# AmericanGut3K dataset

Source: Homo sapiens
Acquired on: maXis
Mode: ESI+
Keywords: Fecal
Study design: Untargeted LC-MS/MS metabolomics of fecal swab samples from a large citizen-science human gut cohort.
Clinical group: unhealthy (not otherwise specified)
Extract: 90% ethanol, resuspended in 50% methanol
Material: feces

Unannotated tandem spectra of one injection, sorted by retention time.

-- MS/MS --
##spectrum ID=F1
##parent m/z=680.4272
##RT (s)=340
# mass Intensity
199.1675 2
227.1996 1
507.2753 3
680.4291 100

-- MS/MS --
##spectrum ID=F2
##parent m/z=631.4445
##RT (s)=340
# mass Intensity
89.0603 7
133.0875 5
199.1700 100
200.1745 14
613.4127 13
631.4445 18

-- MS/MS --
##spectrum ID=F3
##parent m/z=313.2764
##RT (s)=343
# mass Intensity
93.0711 8
95.0868 9
138.1380 10
162.1332 9
173.1482 10
193.0603 7
237.2274 10
257.2487 10
268.2353 10
285.9147 9
294.2183 7
296.1908 7
297.2348 8
313.2744 100

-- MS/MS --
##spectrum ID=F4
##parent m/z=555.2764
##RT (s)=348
# mass Intensity
121.0650 12
125.0838 10
133.1007 15
135.0819 13
151.1137 12
155.0986 13
229.2182 9
282.1057 12
339.2850 10
435.2517 13
473.3468 24
553.2198 14
553.3301 19
555.2743 100

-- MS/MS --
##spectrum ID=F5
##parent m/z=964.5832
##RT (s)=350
# mass Intensity
313.2730 58
314.2799 14
436.2852 4
454.2930 100
455.2994 17
456.3047 7
476.2791 7
552.3624 5
677.4513 5
869.5823 5

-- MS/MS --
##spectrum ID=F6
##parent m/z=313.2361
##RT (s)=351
# mass Intensity
109.1012 2
115.0524 3
135.1178 2
156.9918 3
196.1291 2
197.1369 2
197.1572 2
203.1741 2
217.1451 2
217.2126 2
256.1600 3
279.2341 3
293.2263 2
313.2362 100

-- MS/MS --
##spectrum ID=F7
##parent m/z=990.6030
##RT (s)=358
# mass Intensity
216.0636 6
339.2895 51
340.2909 15
462.2982 7
480.3086 100
481.3102 45
482.3219 5
987.1735 4

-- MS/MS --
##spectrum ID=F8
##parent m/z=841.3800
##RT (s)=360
# mass Intensity
167.0860 10
223.1489 10
339.2875 8
441.2379 9
459.2466 46
460.2563 19
502.2914 100
503.2982 29
541.2746 9
601.3054 7
779.3962 8
781.3541 22
839.4120 49
841.3821 80

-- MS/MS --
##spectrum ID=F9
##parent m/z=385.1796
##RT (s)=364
# mass Intensity
84.0839 8
111.0804 5
137.1358 4
149.1359 5
163.1497 6
185.0182 4
189.1640 5
205.1899 7
282.1942 5
342.2213 9
343.2216 6
351.2707 5
383.2793 9
385.1792 100

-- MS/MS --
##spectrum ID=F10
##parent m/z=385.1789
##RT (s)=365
# mass Intensity
86.0989 7
135.1210 6
158.1155 9
187.0723 8
206.1445 6
215.1855 6
233.1886 7
271.2059 9
323.3214 9
332.2674 6
368.2564 8
371.3707 7
383.2351 18
385.1798 100

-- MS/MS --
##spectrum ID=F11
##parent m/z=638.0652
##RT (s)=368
# mass Intensity
85.1028 18
89.0600 100
122.0642 20
124.0837 22
133.0853 80
144.0786 20
177.1119 59
232.1318 21
375.2025 22
407.2043 28
451.2310 26
635.3674 21
635.4073 25
636.4072 45

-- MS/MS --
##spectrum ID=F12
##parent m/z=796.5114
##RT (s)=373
# mass Intensity
89.0606 2
133.0859 3
177.1141 2
227.2013 3
228.2053 2
229.2066 1
595.3298 2
792.5590 2
793.4769 18
793.5620 1
793.9790 16
794.4817 8
794.9754 2
796.5117 100

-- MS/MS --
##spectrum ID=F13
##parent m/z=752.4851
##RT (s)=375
# mass Intensity
89.0601 1
133.0865 2
221.1385 1
227.2029 3
228.2048 2
551.3057 3
749.4513 7
749.9520 8
750.4531 3
752.4861 100

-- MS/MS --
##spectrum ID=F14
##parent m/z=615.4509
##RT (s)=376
# mass Intensity
89.0600 5
133.0866 6
227.2016 100
228.2051 15
597.4217 12
615.4500 12

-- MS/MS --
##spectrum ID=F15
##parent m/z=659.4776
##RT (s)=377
# mass Intensity
89.0601 6
133.0865 6
227.2016 100
228.2052 15
641.4477 12
642.4506 5
659.4775 20

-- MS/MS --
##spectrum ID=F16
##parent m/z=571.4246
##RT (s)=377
# mass Intensity
89.0602 4
133.0866 4
227.2016 100
228.2048 16
553.3947 14
554.3989 5
571.4241 9

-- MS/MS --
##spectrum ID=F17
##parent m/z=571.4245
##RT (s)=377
# mass Intensity
89.0601 4
133.0867 5
227.2016 100
228.2052 17
553.3955 16
554.3978 5
571.4238 10

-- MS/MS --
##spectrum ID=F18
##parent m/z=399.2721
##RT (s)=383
# mass Intensity
271.1569 1
397.2722 12
399.2728 100

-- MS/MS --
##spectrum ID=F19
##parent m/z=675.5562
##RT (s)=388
# mass Intensity
247.2415 10
265.2525 19
283.2638 100
284.2671 19
357.2774 9
375.2914 5
672.4433 8
673.4382 10

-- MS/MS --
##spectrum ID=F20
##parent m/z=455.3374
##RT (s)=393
# mass Intensity
81.0296 8
115.0751 9
135.0817 14
151.0777 9
175.1549 8
305.1729 13
315.1908 20
316.7049 9
413.2127 10
439.2867 8
453.2653 9
453.3197 31
453.7914 9
455.3391 100

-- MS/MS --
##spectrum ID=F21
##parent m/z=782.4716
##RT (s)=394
# mass Intensity
133.0837 14
221.1289 18
325.2774 17
339.2874 48
340.2961 14
346.2086 14
364.2202 23
444.1912 46
764.4701 14
779.4129 20
779.5284 15
780.4279 22
780.5354 27
782.4702 100

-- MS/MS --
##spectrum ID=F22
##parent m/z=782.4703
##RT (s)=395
# mass Intensity
89.0636 11
221.1312 18
239.1408 12
339.2914 24
364.2233 21
444.1893 46
723.4048 11
764.4705 11
778.4957 9
779.4407 21
779.5261 10
780.4379 11
780.5352 20
782.4720 100

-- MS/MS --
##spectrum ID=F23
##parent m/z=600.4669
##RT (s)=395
# mass Intensity
85.1017 22
87.0456 18
89.0580 29
133.0856 40
165.0913 19
291.2341 19
407.2018 28
415.2709 21
576.3351 20
583.4432 23
597.3569 18
597.4144 17
598.7470 17
600.4656 100

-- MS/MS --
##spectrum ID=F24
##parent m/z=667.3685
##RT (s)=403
# mass Intensity
187.1479 8
227.1980 11
307.2629 16
325.2728 24
428.2938 5
547.3172 11
548.3314 7
605.3562 8
606.3854 6
607.3456 22
608.3449 9
664.3661 10
665.3793 24
667.3684 100

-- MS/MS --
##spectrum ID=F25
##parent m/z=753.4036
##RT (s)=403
# mass Intensity
89.0614 8
133.0864 7
227.2025 8
511.3414 8
513.3102 8
573.3386 13
691.3991 9
693.3767 22
694.3916 13
749.4592 31
750.4679 23
751.4294 25
751.4728 24
753.3990 100

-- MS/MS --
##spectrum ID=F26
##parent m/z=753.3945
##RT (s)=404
# mass Intensity
159.1215 7
325.2722 6
453.3016 6
513.3160 7
573.3383 11
633.3661 15
691.4034 10
693.3822 16
749.4617 22
750.4288 7
750.4754 13
751.4238 21
751.4779 21
753.4055 100

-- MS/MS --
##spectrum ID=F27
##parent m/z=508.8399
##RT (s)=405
# mass Intensity
89.0594 19
133.0851 6
175.1321 7
177.1122 7
201.1111 6
227.2012 60
228.2063 7
255.2332 100
256.2331 10
337.2292 7
387.3087 7
491.3672 9
507.2876 18
508.8330 7

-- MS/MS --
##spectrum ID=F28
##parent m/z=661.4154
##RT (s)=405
# mass Intensity
89.0598 5
155.1026 4
221.1396 5
227.1992 6
285.2598 7
405.2918 4
525.3535 4
543.3420 5
585.3653 5
607.3487 4
658.3840 4
658.5101 5
659.3689 4
661.4119 100

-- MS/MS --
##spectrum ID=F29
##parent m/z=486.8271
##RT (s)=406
# mass Intensity
89.0610 7
133.0901 7
177.1190 6
188.1065 9
210.1257 5
255.2316 100
256.2354 16
293.2502 5
373.2197 4
413.2898 6
478.3216 6
485.2708 19
485.3073 30
486.8332 5

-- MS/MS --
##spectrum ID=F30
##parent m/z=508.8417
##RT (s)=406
# mass Intensity
89.0597 10
131.0724 5
133.0845 6
177.1121 10
211.2072 6
221.1405 6
227.2008 100
228.2040 9
255.2323 98
256.2407 12
500.3261 5
500.8407 5
506.3220 7
507.2980 18

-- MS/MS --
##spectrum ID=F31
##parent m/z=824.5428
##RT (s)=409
# mass Intensity
255.2344 2
256.2359 2
595.3365 2
820.5930 2
824.5426 100

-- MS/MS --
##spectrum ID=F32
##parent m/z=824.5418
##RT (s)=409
# mass Intensity
255.2318 3
256.2355 3
595.3292 2
820.5887 2
821.5961 2
824.5435 100

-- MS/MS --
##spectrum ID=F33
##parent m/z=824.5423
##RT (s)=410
# mass Intensity
255.2338 4
256.2360 3
257.2397 2
595.3294 3
820.5926 3
821.5826 2
824.5421 100

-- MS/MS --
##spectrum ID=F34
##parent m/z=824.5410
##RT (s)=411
# mass Intensity
255.2337 5
256.2365 3
595.3206 1
820.5869 3
824.5428 100

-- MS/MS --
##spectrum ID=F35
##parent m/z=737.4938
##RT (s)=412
# mass Intensity
735.4870 100
737.4932 11

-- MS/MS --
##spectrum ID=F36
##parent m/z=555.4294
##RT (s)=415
# mass Intensity
255.2331 100
256.2360 18
537.4000 18
538.4012 5
555.4290 7

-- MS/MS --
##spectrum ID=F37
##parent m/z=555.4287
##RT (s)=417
# mass Intensity
255.2331 100
256.2367 16
537.4005 18
538.4037 7
555.4290 8

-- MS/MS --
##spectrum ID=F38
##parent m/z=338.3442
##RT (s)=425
# mass Intensity
83.0823 82
85.0730 51
100.0763 51
107.0702 100
113.1337 64
137.1347 79
139.1143 87
149.1319 82
184.0358 92
184.9700 49
194.1248 77
210.8595 46
268.2763 67
281.0497 51

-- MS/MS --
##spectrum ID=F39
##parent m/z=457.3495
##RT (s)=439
# mass Intensity
83.0867 2
95.0872 2
153.0956 2
177.1094 4
189.1625 2
221.1547 3
256.2714 2
267.2716 2
283.2604 3
296.2189 3
307.1376 3
307.2678 10
308.2769 4
457.3505 100

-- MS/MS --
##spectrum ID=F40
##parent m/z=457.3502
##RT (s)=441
# mass Intensity
80.0566 10
133.0865 13
155.0865 5
283.2620 51
284.2648 5
286.2702 5
287.1511 4
321.2693 4
437.3130 5
440.3167 4
455.3010 6
455.3738 4
455.3978 7
457.3489 100

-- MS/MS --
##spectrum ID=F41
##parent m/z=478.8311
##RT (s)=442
# mass Intensity
89.0590 24
133.0884 13
166.0927 4
177.1119 9
187.0860 4
188.1053 4
239.2387 5
247.2421 5
283.2634 100
284.2682 15
339.2959 4

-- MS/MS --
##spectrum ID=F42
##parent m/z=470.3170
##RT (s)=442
# mass Intensity
95.0847 6
109.1033 5
123.1158 9
133.0882 19
173.1443 6
237.1866 7
239.2466 8
283.2639 100
284.2660 28
285.2727 6
351.2079 8
446.2884 5
467.2926 7
470.3198 14

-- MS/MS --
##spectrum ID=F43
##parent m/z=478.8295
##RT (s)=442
# mass Intensity
85.0992 5
87.0438 10
89.0624 17
109.0965 6
133.0881 6
177.1060 6
213.1831 5
221.1421 6
283.2652 100
284.2647 15
371.2335 7
450.2584 6
470.3193 6
477.3145 7

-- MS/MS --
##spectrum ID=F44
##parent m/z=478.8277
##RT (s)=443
# mass Intensity
89.0534 8
90.0617 10
95.0845 7
133.0858 6
177.1116 7
221.1386 9
255.2305 12
278.1958 6
283.2654 100
284.2608 13
351.1999 6
399.8269 5
435.3541 6
455.3121 8

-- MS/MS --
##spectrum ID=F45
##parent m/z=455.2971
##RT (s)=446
# mass Intensity
86.0612 7
88.0478 6
95.0881 12
118.0538 7
120.0811 5
211.1221 6
239.2448 6
283.2187 9
283.2606 12
313.2871 6
397.2354 9
406.3325 9
452.2880 5
455.2960 100

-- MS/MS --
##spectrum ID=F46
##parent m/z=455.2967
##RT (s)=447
# mass Intensity
95.0858 6
98.9849 11
109.1000 5
117.0721 6
132.0772 5
169.1216 7
199.1627 5
283.2669 9
301.2946 5
307.2672 6
352.3300 6
354.3502 11
453.3191 9
455.2969 100

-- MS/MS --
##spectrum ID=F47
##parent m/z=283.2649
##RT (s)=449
# mass Intensity
83.0872 5
95.0858 5
147.1179 4
173.0477 5
191.1827 5
201.1675 5
225.2403 6
240.1518 4
283.2614 100

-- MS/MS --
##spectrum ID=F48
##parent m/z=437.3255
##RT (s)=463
# mass Intensity
98.9843 14
116.9951 2
139.1471 1
170.2000 1
229.1221 1
243.1838 1
265.2549 1
275.2357 1
284.2670 1
298.9326 1
340.1906 1
375.2882 1
435.3209 1
437.3251 100

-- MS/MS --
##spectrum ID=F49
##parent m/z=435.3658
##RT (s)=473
# mass Intensity
98.9849 100
116.9940 20
133.0858 5
149.0996 5
152.0801 5
163.0972 10
216.9835 8
267.1541 6
282.2016 5
306.1859 5
415.3529 18
417.3660 4
433.2545 6
435.3686 17

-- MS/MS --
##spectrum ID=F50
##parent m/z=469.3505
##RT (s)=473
# mass Intensity
93.0730 4
95.0851 4
125.0915 5
135.1189 4
149.1297 5
171.1362 7
173.1175 4
195.9429 4
311.2938 6
344.1882 4
349.3077 6
466.3060 8
467.3739 9
469.3508 100

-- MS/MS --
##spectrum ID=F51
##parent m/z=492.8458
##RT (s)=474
# mass Intensity
89.0601 28
109.1038 6
131.0725 6
133.0878 12
155.1024 5
171.1349 12
177.1156 12
267.2816 5
297.2774 19
298.2880 7
311.2654 7
311.2962 100
312.2968 17
433.3262 5

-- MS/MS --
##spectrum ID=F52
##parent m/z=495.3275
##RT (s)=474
# mass Intensity
89.0607 18
133.0863 27
171.1385 5
177.1132 10
199.1277 5
199.1687 5
221.1433 8
311.2957 100
312.3004 19
495.3242 85

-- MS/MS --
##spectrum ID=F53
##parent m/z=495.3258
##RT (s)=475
# mass Intensity
89.0604 22
133.0865 15
177.1134 3
311.2956 76
312.2981 12
495.3245 100

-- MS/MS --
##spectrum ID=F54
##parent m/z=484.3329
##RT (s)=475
# mass Intensity
89.0625 11
133.0867 14
134.0921 6
166.0935 7
177.1925 6
188.1090 5
267.2752 7
311.2935 100
312.3007 10
353.2149 7
464.4134 5
481.2593 10
481.3502 23
482.3663 9

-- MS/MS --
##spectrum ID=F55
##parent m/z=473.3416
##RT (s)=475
# mass Intensity
89.0608 29
95.0834 7
97.1044 7
117.0903 7
131.0696 5
133.0848 12
165.1632 5
171.1382 6
177.1127 7
221.1392 5
227.1985 8
311.2956 100
312.2988 25
471.3259 24

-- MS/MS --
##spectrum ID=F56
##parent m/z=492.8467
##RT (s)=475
# mass Intensity
87.0494 5
89.0618 22
124.0826 5
133.0877 19
155.1050 11
177.1116 6
199.1257 9
199.1676 6
210.1317 5
311.2963 100
312.2984 20
313.2011 5
313.3038 9
491.3252 9

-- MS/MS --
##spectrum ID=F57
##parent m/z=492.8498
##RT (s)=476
# mass Intensity
89.0594 18
123.1116 4
133.0884 26
148.0769 5
239.1504 4
297.2764 8
311.2955 100
312.2968 12
484.3383 6
490.2342 5

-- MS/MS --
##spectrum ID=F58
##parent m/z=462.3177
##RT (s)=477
# mass Intensity
85.1032 8
89.0598 18
147.1228 12
169.1986 10
225.0426 10
242.2519 8
255.2307 9
267.2674 36
311.2154 9
311.2948 100
312.2956 14
330.2734 9
393.2209 8
442.3705 10

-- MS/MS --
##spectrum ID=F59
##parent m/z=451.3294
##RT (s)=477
# mass Intensity
87.0424 16
89.0600 26
95.0878 12
98.9845 10
123.1235 11
133.0849 17
175.0959 16
176.0949 12
178.1127 18
183.1799 38
185.1788 10
311.2946 100
312.3020 29
313.2951 11

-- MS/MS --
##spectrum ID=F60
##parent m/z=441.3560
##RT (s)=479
# mass Intensity
107.0865 5
165.0780 5
175.1192 7
263.2801 7
267.2662 6
312.3203 6
321.1921 7
326.2926 5
331.3137 5
381.3727 5
426.3889 5
427.3597 5
439.5099 6
441.3544 100

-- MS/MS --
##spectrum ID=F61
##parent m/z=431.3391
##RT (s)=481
# mass Intensity
89.0571 5
98.9906 6
120.0827 13
166.0845 9
311.2957 100
312.2992 13
429.2832 5

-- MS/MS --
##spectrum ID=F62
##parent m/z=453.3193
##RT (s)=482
# mass Intensity
144.9043 5
145.0498 5
155.0857 5
187.0282 4
187.0648 4
203.1252 9
312.3005 4
313.3080 4
354.3581 6
388.2384 7
434.3113 4
451.2925 5
451.7992 5
453.3188 100

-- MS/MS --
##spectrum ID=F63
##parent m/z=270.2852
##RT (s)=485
# mass Intensity
111.1157 5
125.0891 5
127.1447 3
141.1592 3
209.1065 6
212.2070 4
226.2097 5
270.2834 100

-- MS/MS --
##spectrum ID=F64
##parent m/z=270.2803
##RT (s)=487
# mass Intensity
85.1013 2
111.1182 4
144.1756 3
186.1315 3
270.2781 100

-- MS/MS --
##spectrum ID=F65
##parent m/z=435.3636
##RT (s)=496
# mass Intensity
98.9846 100
311.2984 27
312.2948 13
433.3006 7

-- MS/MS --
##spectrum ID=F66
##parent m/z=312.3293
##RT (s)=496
# mass Intensity
123.0769 6
140.0550 8
147.1164 6
160.1206 6
229.2475 5
268.2952 5
272.2863 4
293.2807 4
310.3203 13
312.3256 100

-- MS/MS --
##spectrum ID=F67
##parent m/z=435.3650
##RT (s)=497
# mass Intensity
98.9848 100
116.9972 14
170.0769 4
179.0033 4
210.9886 7
236.2352 8
264.2704 7
267.1541 7
267.1758 8
273.2210 5
311.3021 15
312.3018 5
315.1201 7
433.3393 5

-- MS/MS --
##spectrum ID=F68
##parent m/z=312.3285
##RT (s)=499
# mass Intensity
113.0991 4
114.0923 4
115.0522 4
119.0898 6
215.1800 4
279.2368 5
293.1342 5
295.2257 5
297.0761 6
310.2988 6
312.3264 100

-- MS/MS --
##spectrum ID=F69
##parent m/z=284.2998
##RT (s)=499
# mass Intensity
81.0693 8
89.0646 10
97.1051 11
135.1141 11
178.1549 9
223.8762 10
261.9010 14
284.2973 100

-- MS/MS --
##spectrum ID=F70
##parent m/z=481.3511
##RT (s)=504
# mass Intensity
87.0461 9
111.1157 5
113.1275 6
117.0933 9
175.1319 7
191.1813 7
312.2903 7
357.8061 7
413.4218 8
440.3485 7
479.2212 9
479.3185 7
479.4295 9
481.3557 100

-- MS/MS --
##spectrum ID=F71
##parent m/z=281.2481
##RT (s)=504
# mass Intensity
83.0554 100
84.0809 63
135.1143 54
141.0938 56
207.1678 66
215.9182 76
238.2485 51
239.1556 85
252.2682 68
263.2390 63
281.2475 66

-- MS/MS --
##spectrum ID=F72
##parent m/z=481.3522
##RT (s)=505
# mass Intensity
103.0434 3
120.0826 3
160.0743 3
221.1430 5
262.2541 4
304.0431 3
327.0735 5
333.1538 5
335.3542 6
341.3141 6
443.3909 4
465.3464 4
479.3351 4
481.3503 100

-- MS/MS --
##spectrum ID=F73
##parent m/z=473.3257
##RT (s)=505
# mass Intensity
171.1376 11
229.8431 11
234.2272 8
248.8713 9
249.0683 27
250.0648 9
305.1267 21
345.1532 8
361.1951 100
362.2055 11
367.7152 11
417.2555 48
418.2594 22
471.3228 48

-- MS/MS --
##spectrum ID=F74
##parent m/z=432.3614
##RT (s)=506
# mass Intensity
98.9842 100
116.9969 12
123.1238 6
152.0869 13
164.0948 6
177.0960 7
179.0042 7
191.1054 71
192.1165 6
217.1205 8
231.1838 6
316.1749 8
414.3370 7
415.3556 6

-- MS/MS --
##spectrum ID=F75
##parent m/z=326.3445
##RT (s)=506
# mass Intensity
96.0895 7
128.1436 4
229.1924 4
238.0775 8
250.0885 4
269.2249 5
284.2944 37
285.2990 6
307.2354 4
310.3166 4
324.3311 6
326.3415 100

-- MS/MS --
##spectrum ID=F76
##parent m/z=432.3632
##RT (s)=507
# mass Intensity
98.9838 100
99.1116 6
164.0858 7
167.0542 7
167.0710 6
169.0366 5
191.1058 25
193.1162 5
194.9988 6
203.1789 7
213.0108 14
267.0908 8
311.3057 6
394.3792 6

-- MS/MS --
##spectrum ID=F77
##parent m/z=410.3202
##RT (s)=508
# mass Intensity
121.0995 10
123.1163 18
137.1302 13
151.0761 67
164.0909 17
165.1669 10
185.1405 13
189.0931 10
191.1084 23
206.1341 10
240.1932 11
289.1405 11
408.3280 13
410.3181 100

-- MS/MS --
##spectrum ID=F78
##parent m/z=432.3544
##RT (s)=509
# mass Intensity
83.0826 10
98.9853 100
163.1525 9
165.0938 18
167.1799 10
175.1527 13
178.9909 9
180.9797 9
190.9053 11
229.0009 16
248.9873 9
281.0983 12
310.3295 9
326.3224 10

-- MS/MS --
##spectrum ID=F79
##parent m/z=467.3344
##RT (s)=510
# mass Intensity
89.0614 5
126.0274 3
161.1207 3
227.1992 4
239.1516 6
313.2760 3
316.1512 3
341.2854 3
347.3265 3
380.3569 4
428.7576 3
465.2705 4
465.4537 3
467.3344 100

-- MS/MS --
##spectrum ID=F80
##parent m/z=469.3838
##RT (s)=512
# mass Intensity
155.0190 2
207.2062 1
222.0858 2
229.0444 2
235.2475 1
250.2556 3
278.9973 2
296.2966 2
408.8617 2
414.2732 2
466.3132 2
466.3735 2
467.3327 31
469.3866 100

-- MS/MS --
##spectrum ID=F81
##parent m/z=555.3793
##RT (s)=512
# mass Intensity
89.0598 3
117.0925 4
133.0858 4
145.0999 2
153.1112 3
162.1344 3
175.1406 5
227.2027 5
233.1757 2
283.2662 3
536.4509 3
553.3476 4
553.4106 3
555.3868 100

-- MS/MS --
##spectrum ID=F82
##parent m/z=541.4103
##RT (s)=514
# mass Intensity
87.0412 9
99.0777 7
103.0650 6
142.0291 10
147.1191 6
179.0676 7
199.1386 9
256.2700 8
259.1502 6
282.2791 20
283.2862 11
538.4291 8
539.3975 14
541.4061 100

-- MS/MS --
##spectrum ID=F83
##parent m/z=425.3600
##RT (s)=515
# mass Intensity
87.0466 9
135.1133 6
137.1337 8
161.0359 10
217.1389 8
271.1469 6
313.1884 6
371.2228 7
380.3258 8
404.2411 7
407.2955 6
423.2061 6
423.3295 7
425.3595 100

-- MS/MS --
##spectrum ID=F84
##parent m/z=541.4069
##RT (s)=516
# mass Intensity
141.0037 5
142.0236 7
256.2674 6
257.1346 4
274.2791 4
281.2958 8
282.2784 9
283.2789 9
284.2907 5
299.3115 5
538.5259 8
538.5906 6
538.9398 5
541.4052 100

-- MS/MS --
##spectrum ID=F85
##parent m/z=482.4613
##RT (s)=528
# mass Intensity
87.0461 10
110.1094 4
135.1194 15
145.1004 5
252.2658 6
264.2686 100
265.2736 17
272.9722 5
343.1650 5
446.4437 8
464.4496 56
465.4474 11
466.4420 5
480.4379 5

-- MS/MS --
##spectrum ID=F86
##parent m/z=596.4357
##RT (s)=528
# mass Intensity
81.0317 33
86.0620 100
117.0912 64
160.1262 27
164.9886 27
175.1466 32
190.9067 29
233.1768 61
243.1841 33
283.2657 29
298.2189 29
310.3043 84
327.3446 29
593.5985 43

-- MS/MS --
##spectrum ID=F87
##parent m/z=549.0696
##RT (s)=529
# mass Intensity
117.0905 100
125.1386 25
146.1137 24
157.1275 23
171.1402 92
175.1321 57
199.1700 61
227.2012 66
233.1731 51
255.2232 22
282.2785 24
454.2346 21
530.3802 26
546.4044 22

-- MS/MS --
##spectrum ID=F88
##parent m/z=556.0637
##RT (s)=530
# mass Intensity
81.0315 5
117.0920 16
175.1380 5
553.3535 8
553.4078 100
554.4110 49

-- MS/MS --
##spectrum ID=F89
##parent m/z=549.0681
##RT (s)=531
# mass Intensity
99.0803 15
117.0929 100
135.0995 15
146.1095 21
166.1283 11
171.1415 10
175.1300 39
204.1515 26
233.1810 16
233.2226 10
234.1741 13
262.1893 11
335.0660 10
547.3450 10

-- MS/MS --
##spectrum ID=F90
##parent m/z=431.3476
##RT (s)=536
# mass Intensity
80.9740 7
83.0861 6
98.9843 100
116.9957 26
129.0724 6
151.0536 6
165.0906 11
167.0712 47
175.0758 12
412.3806 6
429.2784 10
429.3094 11
429.3790 12
431.3510 78

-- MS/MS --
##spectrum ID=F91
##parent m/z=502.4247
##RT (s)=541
# mass Intensity
87.0429 4
135.0534 5
178.1111 4
242.2838 3
262.1701 5
311.2951 6
381.1095 4
392.3228 4
424.4003 3
457.2770 5
458.3413 7
459.3981 8
500.4105 9
502.4256 100
